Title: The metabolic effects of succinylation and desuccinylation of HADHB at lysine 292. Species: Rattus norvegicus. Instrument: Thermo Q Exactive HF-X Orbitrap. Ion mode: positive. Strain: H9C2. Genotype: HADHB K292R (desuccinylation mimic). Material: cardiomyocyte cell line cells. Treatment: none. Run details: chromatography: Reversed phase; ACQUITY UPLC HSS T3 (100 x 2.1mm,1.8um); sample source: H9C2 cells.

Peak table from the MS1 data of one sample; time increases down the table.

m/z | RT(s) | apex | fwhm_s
345.204 | 389 | 6.6e6 | 5
352.306 | 389 | 4.6e6 | 6
424.328 | 389 | 4.2e6 | 7
237.185 | 389 | 3.8e6 | 17
89.060 | 389 | 2.9e6 | 4
396.332 | 389 | 2.7e6 | 19
239.149 | 389 | 2.4e6 | 5
236.164 | 389 | 2.3e6 | 6
256.300 | 389 | 2.2e6 | 31
538.444 | 389 | 2.2e6 | 26
761.503 | 389 | 1.5e6 | 16
83.392 | 389 | 9.3e5 | 19
417.282 | 390 | 6.7e6 | 5
500.378 | 390 | 4.1e6 | 4
256.264 | 390 | 4.1e6 | 9
727.547 | 390 | 2.7e6 | 28
453.281 | 390 | 2.0e6 | 5
130.087 | 390 | 1.6e6 | 16
725.527 | 390 | 1.0e7 | 44
718.583 | 390 | 9.8e6 | 19
215.106 | 390 | 5.5e6 | 5
753.559 | 390 | 4.9e6 | 36
395.300 | 390 | 3.7e6 | 4
778.569 | 390 | 3.7e6 | 40
803.621 | 390 | 3.2e6 | 7
846.654 | 390 | 2.5e6 | 6
257.100 | 390 | 2.3e6 | 4
198.186 | 390 | 2.3e6 | 7
358.368 | 390 | 2.2e6 | 13
452.313 | 390 | 2.0e6 | 9
133.086 | 390 | 2.0e6 | 5
410.266 | 390 | 1.9e6 | 4
221.189 | 390 | 1.7e6 | 10
525.304 | 390 | 1.4e6 | 3
456.352 | 391 | 8.7e6 | 6
191.106 | 391 | 5.8e6 | 5
219.175 | 391 | 5.0e6 | 13
389.229 | 391 | 4.5e6 | 5
226.217 | 391 | 3.4e6 | 5
120.966 | 391 | 2.1e6 | 15
203.180 | 391 | 1.8e6 | 10
454.329 | 391 | 1.8e6 | 3
129.128 | 391 | 1.8e6 | 8
311.222 | 391 | 1.7e6 | 8
321.263 | 391 | 1.5e6 | 7
452.278 | 392 | 7.6e6 | 6
317.189 | 392 | 5.9e6 | 6
233.089 | 392 | 5.8e6 | 4
227.200 | 392 | 5.8e6 | 7
413.330 | 392 | 5.0e6 | 6
770.572 | 392 | 3.8e6 | 13
233.139 | 392 | 3.7e6 | 4
327.337 | 392 | 2.3e6 | 9
293.211 | 392 | 1.7e6 | 10
277.216 | 392 | 1.7e6 | 25
401.343 | 392 | 1.6e6 | 6
278.248 | 392 | 1.6e6 | 6
344.261 | 392 | 1.3e6 | 6
794.611 | 393 | 6.9e6 | 7
676.540 | 393 | 2.8e6 | 10
416.248 | 393 | 2.5e6 | 11
542.389 | 393 | 2.2e6 | 4
740.516 | 393 | 1.9e6 | 8
314.305 | 393 | 1.8e6 | 4
757.627 | 393 | 1.6e6 | 11
123.578 | 393 | 1.6e6 | 10
123.583 | 393 | 1.5e6 | 4
343.247 | 393 | 1.5e6 | 4
386.327 | 393 | 7.4e6 | 5
468.347 | 393 | 6.5e6 | 14
437.320 | 393 | 3.8e6 | 8
318.192 | 393 | 2.8e6 | 7
516.309 | 393 | 2.5e6 | 8
691.558 | 393 | 2.3e6 | 10
237.112 | 393 | 2.3e6 | 5
183.174 | 393 | 2.1e6 | 18
96.922 | 393 | 1.6e6 | 19
112.896 | 393 | 1.5e6 | 39
130.159 | 393 | 9.8e5 | 8
389.344 | 394 | 1.1e7 | 6
775.545 | 394 | 2.8e6 | 26
337.274 | 394 | 1.6e6 | 5
401.287 | 394 | 1.6e6 | 5
119.090 | 394 | 1.4e6 | 8
143.107 | 394 | 1.1e6 | 4
776.556 | 395 | 8.7e6 | 29
749.529 | 395 | 6.2e6 | 31
385.274 | 395 | 6.0e6 | 7
525.375 | 395 | 5.5e6 | 40
770.567 | 395 | 4.4e6 | 13
403.265 | 395 | 2.5e6 | 3
78.176 | 395 | 2.4e6 | 31
381.285 | 395 | 2.0e6 | 4
354.285 | 395 | 2.0e6 | 8
819.605 | 395 | 1.9e6 | 8
312.325 | 395 | 1.7e6 | 7
239.106 | 395 | 1.4e6 | 7
426.344 | 395 | 1.3e6 | 4
677.552 | 395 | 1.3e6 | 5
343.292 | 395 | 7.6e6 | 4
754.533 | 395 | 6.4e6 | 31
675.543 | 395 | 5.5e6 | 22
442.336 | 395 | 4.7e6 | 6
339.338 | 395 | 3.9e6 | 10
572.336 | 395 | 3.8e6 | 6
195.138 | 395 | 3.5e6 | 7
764.558 | 395 | 3.3e6 | 16
359.291 | 395 | 2.7e6 | 5
201.164 | 395 | 2.4e6 | 7
440.279 | 395 | 1.9e6 | 4
429.191 | 395 | 1.7e6 | 5
90.324 | 395 | 1.6e6 | 3
486.363 | 395 | 1.6e6 | 6
90.327 | 395 | 1.5e6 | 3
415.244 | 396 | 1.0e7 | 13
717.589 | 396 | 9.2e6 | 41
802.622 | 396 | 6.9e6 | 22
105.043 | 396 | 6.0e6 | 49
372.293 | 396 | 5.9e6 | 22
398.311 | 396 | 4.5e6 | 7
837.617 | 396 | 2.5e6 | 24
798.594 | 396 | 2.3e6 | 8
723.520 | 396 | 2.1e6 | 9
657.531 | 396 | 2.1e6 | 4
269.175 | 396 | 1.8e6 | 5
447.291 | 396 | 1.6e6 | 5
78.287 | 396 | 1.5e6 | 8
87.174 | 396 | 1.5e6 | 13
126.055 | 396 | 1.2e6 | 8
806.565 | 397 | 1.0e7 | 26
704.525 | 397 | 9.6e6 | 22
834.594 | 397 | 9.5e6 | 19
788.612 | 397 | 8.0e6 | 25
731.535 | 397 | 7.9e6 | 18
729.586 | 397 | 7.3e6 | 19
726.539 | 397 | 7.3e6 | 43
722.504 | 397 | 4.9e6 | 28
78.173 | 397 | 4.6e6 | 41
194.154 | 397 | 2.8e6 | 6
424.343 | 397 | 2.7e6 | 5
413.286 | 397 | 2.5e6 | 6
81.505 | 397 | 2.3e6 | 21
469.348 | 397 | 2.1e6 | 17
78.285 | 397 | 2.0e6 | 31
728.518 | 397 | 2.0e6 | 18
357.261 | 397 | 2.0e6 | 6
185.154 | 397 | 2.0e6 | 4
457.311 | 397 | 1.9e6 | 6
454.336 | 397 | 1.8e6 | 5
234.185 | 397 | 1.5e6 | 5
369.261 | 397 | 1.5e6 | 3
291.253 | 397 | 1.5e6 | 9
82.951 | 397 | 1.4e6 | 22
768.590 | 398 | 1.1e7 | 20
792.593 | 398 | 1.1e7 | 19
780.551 | 398 | 9.3e6 | 25
238.035 | 398 | 7.2e6 | 4
374.363 | 398 | 6.5e6 | 7
228.268 | 398 | 6.3e6 | 13
708.546 | 398 | 5.5e6 | 19
718.531 | 398 | 5.3e6 | 23
678.507 | 398 | 5.2e6 | 23
81.393 | 398 | 4.8e6 | 40
774.533 | 398 | 4.5e6 | 43
460.360 | 398 | 4.2e6 | 5
459.270 | 398 | 4.1e6 | 8
338.342 | 398 | 3.5e6 | 34
676.549 | 398 | 2.6e6 | 6
484.282 | 398 | 2.3e6 | 4
813.618 | 398 | 2.2e6 | 13
125.000 | 398 | 1.9e6 | 16
219.102 | 398 | 1.8e6 | 5
78.503 | 398 | 1.7e6 | 22
190.150 | 398 | 1.7e6 | 11
159.117 | 398 | 1.5e6 | 5
125.575 | 398 | 1.5e6 | 3
81.617 | 398 | 1.3e6 | 7
189.638 | 398 | 1.2e6 | 19
78.397 | 398 | 1.0e6 | 18
716.565 | 399 | 1.1e7 | 31
478.295 | 399 | 9.3e6 | 6
744.557 | 399 | 7.5e6 | 28
461.369 | 399 | 6.1e6 | 4
327.297 | 399 | 5.8e6 | 5
836.616 | 399 | 5.4e6 | 19
252.159 | 399 | 4.5e6 | 4
344.303 | 399 | 4.5e6 | 4
326.292 | 399 | 4.2e6 | 4
692.564 | 399 | 4.1e6 | 13
874.691 | 399 | 4.1e6 | 3
796.587 | 399 | 3.9e6 | 25
832.578 | 399 | 3.8e6 | 9
84.507 | 399 | 3.5e6 | 38
84.284 | 399 | 3.4e6 | 36
939.637 | 399 | 3.0e6 | 3
84.619 | 399 | 1.9e6 | 22
84.395 | 399 | 1.9e6 | 23
175.890 | 399 | 1.8e6 | 20
190.141 | 399 | 1.7e6 | 22
125.571 | 399 | 1.7e6 | 6
183.134 | 399 | 1.7e6 | 14
86.951 | 399 | 1.6e6 | 23
78.505 | 399 | 1.3e6 | 10
145.101 | 399 | 1.2e6 | 5
689.561 | 399 | 1.1e7 | 25
690.557 | 399 | 8.2e6 | 22
742.576 | 399 | 3.8e6 | 10
147.080 | 399 | 3.6e6 | 6
209.153 | 399 | 2.8e6 | 4
181.122 | 399 | 2.5e6 | 7
84.287 | 399 | 2.2e6 | 22
480.345 | 399 | 2.1e6 | 5
136.082 | 399 | 2.1e6 | 4
97.297 | 399 | 2.1e6 | 3
175.897 | 399 | 1.3e6 | 18
297.082 | 400 | 7.9e6 | 5
702.565 | 400 | 6.2e6 | 24
387.291 | 400 | 5.7e6 | 4
781.554 | 400 | 4.3e6 | 13
437.346 | 400 | 3.5e6 | 4
346.333 | 400 | 3.4e6 | 4
566.321 | 400 | 3.1e6 | 6
436.282 | 400 | 2.7e6 | 5
81.396 | 400 | 2.5e6 | 37
269.211 | 400 | 1.6e6 | 10
109.586 | 400 | 1.5e6 | 3
161.133 | 400 | 1.5e6 | 7
183.142 | 400 | 1.3e6 | 7
656.529 | 401 | 4.8e6 | 14
700.527 | 401 | 2.4e6 | 10
789.610 | 401 | 1.9e6 | 24
84.398 | 401 | 1.6e6 | 10
289.238 | 401 | 8.8e6 | 8
270.315 | 401 | 7.2e6 | 28
356.352 | 401 | 4.1e6 | 7
311.220 | 401 | 3.8e6 | 7
133.101 | 401 | 2.3e6 | 4
189.164 | 401 | 2.1e6 | 4
306.264 | 402 | 1.0e7 | 10
137.096 | 402 | 6.8e6 | 5
286.311 | 402 | 4.7e6 | 7
424.282 | 402 | 3.1e6 | 6
405.481 | 403 | 6.2e6 | 5
482.369 | 403 | 5.6e6 | 4
101.089 | 404 | 1.1e7 | 7
233.154 | 404 | 9.9e6 | 4
327.214 | 404 | 9.9e6 | 4
425.343 | 404 | 9.3e6 | 4
399.270 | 404 | 7.2e6 | 8
377.289 | 404 | 7.1e6 | 6
101.093 | 404 | 6.7e6 | 7
431.241 | 404 | 5.3e6 | 4
351.294 | 404 | 5.2e6 | 9
387.213 | 404 | 4.9e6 | 4
763.549 | 404 | 3.0e6 | 7
299.218 | 404 | 1.0e7 | 4
459.293 | 404 | 7.8e6 | 5
405.333 | 404 | 3.4e6 | 7
491.300 | 405 | 5.7e6 | 5
151.097 | 405 | 5.0e6 | 6
496.383 | 405 | 3.4e6 | 4
535.326 | 405 | 3.3e6 | 3
475.323 | 406 | 1.1e7 | 4
447.270 | 406 | 1.1e7 | 4
355.246 | 406 | 6.6e6 | 11
519.352 | 406 | 5.8e6 | 3
453.343 | 406 | 5.1e6 | 4
928.877 | 406 | 5.0e6 | 4
929.881 | 406 | 4.7e6 | 4
95.577 | 406 | 3.2e6 | 3
549.517 | 406 | 3.1e6 | 4
123.055 | 406 | 2.7e6 | 11
523.506 | 407 | 1.1e7 | 7
359.218 | 407 | 7.1e6 | 4
209.139 | 407 | 7.0e6 | 4
255.232 | 407 | 4.5e6 | 5
410.345 | 407 | 3.5e6 | 6
927.875 | 407 | 2.9e6 | 4
738.541 | 407 | 2.6e6 | 11
195.123 | 407 | 6.4e6 | 7
338.197 | 407 | 6.1e6 | 5
504.306 | 407 | 4.9e6 | 10
239.149 | 407 | 3.5e6 | 3
145.065 | 408 | 8.6e6 | 7
111.021 | 408 | 3.0e6 | 11
78.176 | 408 | 2.0e6 | 11
84.287 | 408 | 1.8e6 | 10
748.513 | 409 | 8.7e6 | 4
898.696 | 409 | 8.0e6 | 4
124.082 | 409 | 3.9e6 | 4
297.242 | 409 | 2.0e6 | 5
518.324 | 410 | 1.0e7 | 7
705.530 | 410 | 3.5e6 | 6
124.087 | 410 | 2.8e6 | 5
140.011 | 410 | 2.4e6 | 6
267.172 | 410 | 2.3e6 | 3
707.596 | 410 | 2.2e6 | 9
239.106 | 410 | 1.7e6 | 7
119.086 | 410 | 1.5e6 | 8
834.594 | 410 | 8.6e6 | 12
612.506 | 410 | 8.5e6 | 14
219.175 | 410 | 4.1e6 | 9
755.538 | 410 | 3.8e6 | 36
87.045 | 410 | 2.3e6 | 8
190.050 | 410 | 2.2e6 | 9
149.096 | 410 | 2.2e6 | 3
813.618 | 410 | 1.9e6 | 9
450.298 | 410 | 1.8e6 | 4
89.841 | 410 | 1.3e6 | 3
296.186 | 411 | 7.7e6 | 4
768.579 | 411 | 6.8e6 | 7
731.535 | 411 | 5.9e6 | 15
744.557 | 411 | 5.6e6 | 10
781.550 | 411 | 3.9e6 | 8
832.578 | 411 | 2.8e6 | 10
691.548 | 411 | 2.6e6 | 7
252.051 | 411 | 2.3e6 | 3
775.545 | 411 | 2.2e6 | 9
727.548 | 411 | 2.1e6 | 7
84.395 | 411 | 1.4e6 | 8
87.398 | 411 | 1.3e6 | 7
223.064 | 411 | 1.3e6 | 7
271.227 | 412 | 3.8e6 | 6
790.576 | 412 | 3.1e6 | 11
332.332 | 412 | 3.1e6 | 7
748.586 | 412 | 3.0e6 | 6
763.594 | 412 | 2.3e6 | 7
279.232 | 412 | 2.1e6 | 6
122.097 | 412 | 1.9e6 | 7
804.551 | 412 | 1.8e6 | 9
81.505 | 412 | 1.7e6 | 10
700.527 | 412 | 1.4e6 | 3
84.622 | 412 | 1.2e6 | 6
305.233 | 413 | 9.7e6 | 5
309.205 | 413 | 8.8e6 | 4
704.525 | 413 | 7.7e6 | 9
327.215 | 413 | 4.7e6 | 4
346.221 | 413 | 4.1e6 | 4
613.509 | 413 | 3.7e6 | 10
450.204 | 413 | 2.5e6 | 3
300.289 | 413 | 1.6e6 | 6
84.619 | 413 | 1.6e6 | 9
86.951 | 413 | 1.4e6 | 7
84.398 | 413 | 1.0e6 | 4
190.150 | 413 | 9.2e5 | 4
161.096 | 413 | 6.9e6 | 5
433.178 | 413 | 5.3e6 | 4
204.139 | 413 | 5.3e6 | 4
302.215 | 413 | 3.2e6 | 7
387.214 | 413 | 2.3e6 | 4
201.164 | 413 | 2.0e6 | 3
101.071 | 413 | 1.5e6 | 3
190.142 | 413 | 1.3e6 | 7
79.396 | 413 | 1.1e6 | 6
82.951 | 413 | 9.4e5 | 5
540.407 | 414 | 4.3e6 | 5
796.586 | 414 | 4.0e6 | 11
407.386 | 414 | 3.9e6 | 28
295.227 | 414 | 2.5e6 | 3
764.558 | 414 | 2.4e6 | 4
768.590 | 415 | 8.2e6 | 7
221.117 | 415 | 3.2e6 | 3
742.576 | 415 | 2.6e6 | 10
415.268 | 416 | 1.1e7 | 6
393.283 | 416 | 1.1e7 | 4
748.523 | 416 | 7.9e6 | 7
767.578 | 416 | 7.4e6 | 11
530.323 | 416 | 6.4e6 | 6
793.594 | 416 | 5.7e6 | 17
452.324 | 416 | 4.9e6 | 3
312.326 | 416 | 3.5e6 | 7
424.327 | 416 | 3.1e6 | 9
818.598 | 416 | 3.0e6 | 7
837.617 | 416 | 2.4e6 | 10
258.242 | 416 | 1.9e6 | 3
414.356 | 416 | 1.6e6 | 3
130.586 | 416 | 1.6e6 | 6
130.591 | 416 | 1.4e6 | 5
459.292 | 416 | 4.8e6 | 6
510.354 | 416 | 2.8e6 | 3
621.415 | 417 | 8.1e6 | 4
89.060 | 418 | 1.1e7 | 5
130.086 | 418 | 1.0e7 | 4
133.086 | 418 | 8.6e6 | 10
816.591 | 418 | 6.0e6 | 4
336.308 | 418 | 5.6e6 | 10
283.175 | 418 | 5.3e6 | 11
121.093 | 418 | 4.6e6 | 10
83.821 | 419 | 8.9e6 | 7
94.828 | 419 | 5.7e6 | 10
94.824 | 419 | 7.8e6 | 7
718.573 | 419 | 7.4e6 | 7
482.361 | 419 | 6.7e6 | 7
273.243 | 419 | 3.7e6 | 7
620.584 | 420 | 7.5e6 | 10
177.112 | 420 | 5.9e6 | 12
111.326 | 420 | 4.9e6 | 7
111.330 | 420 | 4.8e6 | 5
99.335 | 420 | 4.1e6 | 10
664.610 | 421 | 7.8e6 | 4
